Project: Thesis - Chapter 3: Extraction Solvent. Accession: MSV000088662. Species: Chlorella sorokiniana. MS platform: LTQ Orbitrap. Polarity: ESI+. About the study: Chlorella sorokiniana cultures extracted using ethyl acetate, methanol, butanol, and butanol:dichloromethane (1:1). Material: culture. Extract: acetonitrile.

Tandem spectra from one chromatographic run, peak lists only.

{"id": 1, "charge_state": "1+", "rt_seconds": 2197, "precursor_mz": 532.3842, "peaks": [[205.0063,438],[205.0905,81],[277.2168,263],[284.0699,236],[315.1826,83],[321.2423,330],[329.3569,88],[350.8392,76],[359.2075,92],[373.2572,90],[377.3063,71],[390.2809,82],[403.2330,1000],[472.4056,112]]}

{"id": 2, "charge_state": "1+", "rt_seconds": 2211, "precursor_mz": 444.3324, "peaks": [[115.8976,30],[152.9207,28],[165.8914,35],[176.0154,31],[204.9254,57],[204.9870,39],[205.0007,78],[205.0101,187],[205.0239,48],[235.2139,31],[284.0698,105],[315.1802,1000],[411.2251,30],[422.6561,31]]}

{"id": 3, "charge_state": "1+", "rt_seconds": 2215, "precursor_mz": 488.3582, "peaks": [[124.8450,27],[155.9615,26],[164.1415,27],[205.0054,193],[249.8571,27],[274.8102,26],[277.2157,121],[284.0694,100],[321.2443,35],[329.4054,26],[359.2061,1000],[398.1337,27],[418.4479,33],[472.3815,39]]}

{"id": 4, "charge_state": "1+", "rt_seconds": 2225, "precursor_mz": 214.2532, "peaks": [[56.0740,57],[64.8923,89],[66.0306,51],[136.9083,77],[156.1942,66],[158.0614,65],[184.0356,67],[194.1309,60],[198.1869,70],[204.9186,106],[205.0033,490],[205.0883,96],[208.9714,72],[214.2528,1000]]}

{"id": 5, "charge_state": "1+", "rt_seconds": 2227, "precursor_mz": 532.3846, "peaks": [[204.9187,70],[204.9950,113],[205.0040,385],[205.0146,88],[205.0896,76],[206.0158,67],[209.1171,74],[270.9317,61],[277.2167,203],[284.0693,186],[321.2426,230],[329.4072,64],[403.2324,1000],[448.3554,66]]}

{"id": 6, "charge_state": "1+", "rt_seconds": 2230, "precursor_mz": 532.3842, "peaks": [[204.9236,73],[204.9997,77],[205.0083,299],[205.0225,71],[209.1165,77],[225.1711,65],[277.2164,208],[279.1578,115],[284.0706,199],[321.2429,294],[329.3949,75],[403.2325,1000],[457.3243,65],[472.4492,85]]}

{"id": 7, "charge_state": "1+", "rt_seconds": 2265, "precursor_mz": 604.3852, "peaks": [[204.9870,77],[205.0025,113],[205.0123,342],[205.0983,61],[207.1018,1000],[263.1649,335],[284.0704,188],[302.3346,65],[318.0831,67],[472.3965,69],[475.2331,591],[537.4855,65],[548.1597,71],[597.3326,63]]}

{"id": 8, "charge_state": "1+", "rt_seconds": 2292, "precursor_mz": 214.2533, "peaks": [[59.9945,52],[65.0451,54],[75.9271,60],[75.9967,57],[119.9147,45],[199.2315,48],[204.1057,47],[204.9210,69],[205.0066,373],[214.2532,1000]]}

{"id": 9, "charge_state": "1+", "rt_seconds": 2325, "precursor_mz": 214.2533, "peaks": [[73.0430,42],[78.0492,36],[99.0778,35],[163.9681,35],[178.9063,40],[183.9979,39],[194.9082,42],[199.2454,53],[204.9306,63],[205.0079,64],[205.0170,240],[205.0336,37],[206.1893,41],[214.2530,1000]]}
